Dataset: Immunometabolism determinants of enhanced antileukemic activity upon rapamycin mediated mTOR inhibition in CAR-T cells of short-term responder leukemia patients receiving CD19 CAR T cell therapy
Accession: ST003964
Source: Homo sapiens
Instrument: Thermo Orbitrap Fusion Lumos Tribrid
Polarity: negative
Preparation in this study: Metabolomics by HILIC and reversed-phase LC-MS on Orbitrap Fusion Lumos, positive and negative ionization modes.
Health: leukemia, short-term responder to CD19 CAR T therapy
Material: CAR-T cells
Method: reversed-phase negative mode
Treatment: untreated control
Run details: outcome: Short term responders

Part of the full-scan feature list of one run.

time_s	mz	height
846	551.0143	3.5e5
846	589.0111	2.9e5
846	605.0243	2.6e5
846	631.0198	2.5e5
846	342.9829	2.1e5
846	607.0601	1.8e5
846	697.0478	2.7e5
846	518.9889	2.6e5
846	569.0433	2.3e5
846	176.9979	2.1e5
846	307.0186	1.9e5
846	375.0257	1.6e5
847	665.0421	3.2e5
847	595.0395	2.7e5
847	645.0357	2.4e5
847	563.0327	4.9e5
847	593.0437	3.7e5
847	625.0295	2.8e5
847	715.0383	2.7e5
847	643.0189	2.1e5
847	555.0458	2.0e5
847	564.9911	2.0e5
847	414.9828	1.9e5
847	707.0520	1.9e5
848	579.0074	3.4e5
848	599.0139	3.3e5
848	565.0303	3.2e5
848	575.0529	3.1e5
848	552.9915	1.9e5
848	649.0096	1.9e5
848	197.0031	1.8e5
849	613.0300	2.9e5
849	583.0203	2.5e5
849	243.1602	1.9e5
849	597.0553	2.5e5
849	621.0169	2.5e5
849	465.0359	1.8e5
850	383.2801	4.3e5
850	516.9923	2.7e5
850	675.0463	2.5e5
850	649.0314	2.3e5
850	562.9944	2.1e5
851	609.0172	2.7e5
851	663.0255	2.3e5
851	269.2121	2.8e5
851	508.9850	2.2e5
851	270.9813	1.9e5
852	285.1693	2.3e5
852	593.0043	2.2e5
852	542.9887	1.6e5
853	657.0558	1.8e5
853	176.9979	1.6e5
854	625.0502	3.2e5
854	290.9380	2.4e5
854	635.0145	2.3e5
854	697.0470	2.0e5
854	148.9188	1.7e5
854	118.9269	3.3e5
854	669.0173	2.3e5
854	317.1606	1.9e5
855	584.9974	2.4e5
855	472.9852	2.1e5
855	631.0409	2.1e5
855	541.0497	1.9e5
855	569.1706	1.8e5
856	223.0284	4.8e5
856	701.0240	2.0e5
857	548.9984	2.6e5
857	621.0169	2.1e5
857	552.2736	3.8e5
858	355.2855	3.6e5
858	118.9266	3.4e5
858	605.0043	2.9e5
858	572.9979	2.8e5
858	637.0108	2.7e5
858	581.0046	2.7e5
858	611.0139	2.4e5
858	663.0254	2.3e5
858	641.0243	2.1e5
858	331.0198	1.8e5
858	328.9039	1.6e5
858	748.5690	2.3e5
858	639.0278	2.0e5
858	132.9916	1.6e5
859	258.9813	1.8e5
859	216.9895	1.9e5
860	725.0428	2.3e5
860	265.0103	2.1e5
861	853.5789	2.5e5
861	409.2365	2.4e5
861	389.0225	2.0e5
861	441.0364	1.9e5
861	856.5987	1.8e5
861	306.9825	1.7e5
861	402.9838	1.6e5
861	631.0201	2.1e5
862	297.2437	6.2e5
862	502.2941	4.0e5
862	299.1499	2.1e5
862	775.5978	1.8e5
862	421.0298	1.8e5
862	371.2802	4.8e5
862	129.9363	2.7e5
862	595.0400	2.1e5
862	649.0315	2.1e5
863	192.9288	6.5e5
863	802.5601	3.6e5
863	118.9260	3.2e5
863	621.0373	1.8e5
863	353.2698	3.0e5
863	679.0566	1.7e5
864	260.9162	2.1e5
864	581.0440	1.8e5
865	146.9386	3.7e5
865	588.3313	2.9e5
865	830.5905	2.4e5
865	373.1866	2.0e5
866	148.9188	2.2e5
866	441.0365	2.0e5
866	641.0238	1.9e5
867	118.9267	3.3e5
867	776.5505	2.6e5
867	194.9058	2.3e5
867	173.0819	1.9e5
867	266.1511	1.8e5
867	725.0420	2.2e5
867	241.1081	1.7e5
868	341.2698	4.0e5
868	828.5745	3.0e5
868	597.0558	2.4e5
868	603.0472	1.6e5
868	337.2054	1.6e5
869	173.9262	4.1e5
869	373.1451	2.3e5
869	554.2890	2.3e5
870	375.0260	1.8e5
870	495.0457	1.5e5
871	669.0173	2.2e5
871	541.0501	1.8e5
871	603.0277	1.7e5
871	269.2122	1.4e5
872	649.0316	2.1e5
872	645.0179	1.7e5
872	747.5658	4.8e5
872	416.3386	2.7e5
872	343.1400	2.3e5
872	715.0384	2.2e5
872	827.5637	2.1e5
872	333.1556	1.9e5
873	743.0328	2.2e5
873	560.9981	1.9e5
873	625.0500	1.8e5
873	242.1762	1.6e5
873	448.9865	1.5e5
873	525.0557	1.7e5
873	212.9978	1.6e5
874	315.1451	1.7e5
874	855.5944	5.6e5
874	665.0421	2.5e5
874	411.3120	2.2e5
874	609.0378	2.0e5
874	593.0043	1.8e5
874	775.5972	1.8e5
875	165.0409	5.7e5
875	391.1974	1.9e5
875	565.0304	1.5e5
875	258.9814	1.5e5
876	805.5792	5.0e5
876	128.9968	1.8e5
876	521.0433	1.7e5
876	852.5750	4.0e5
876	528.9922	1.9e5
876	647.0519	1.8e5
876	400.9876	1.7e5
876	253.0102	1.7e5
877	697.0475	1.9e5
877	369.3009	1.9e5
878	478.2940	6.1e5
878	639.0279	2.1e5
878	613.0112	2.0e5
878	540.9921	2.0e5
878	482.9894	1.7e5
878	328.9859	1.6e5
878	443.0334	1.8e5
879	725.0420	2.1e5
879	412.9868	1.5e5
880	299.2593	4.8e5
881	118.9267	3.5e5
881	329.1607	1.9e5
881	345.1555	1.9e5
881	282.9812	1.8e5
881	465.0548	1.6e5
881	625.0504	1.6e5
881	367.2853	6.0e5
881	146.9233	4.6e5
881	605.0252	1.7e5
882	375.0260	1.9e5
882	441.0364	1.9e5
882	603.0083	1.6e5
882	803.5629	1.5e5
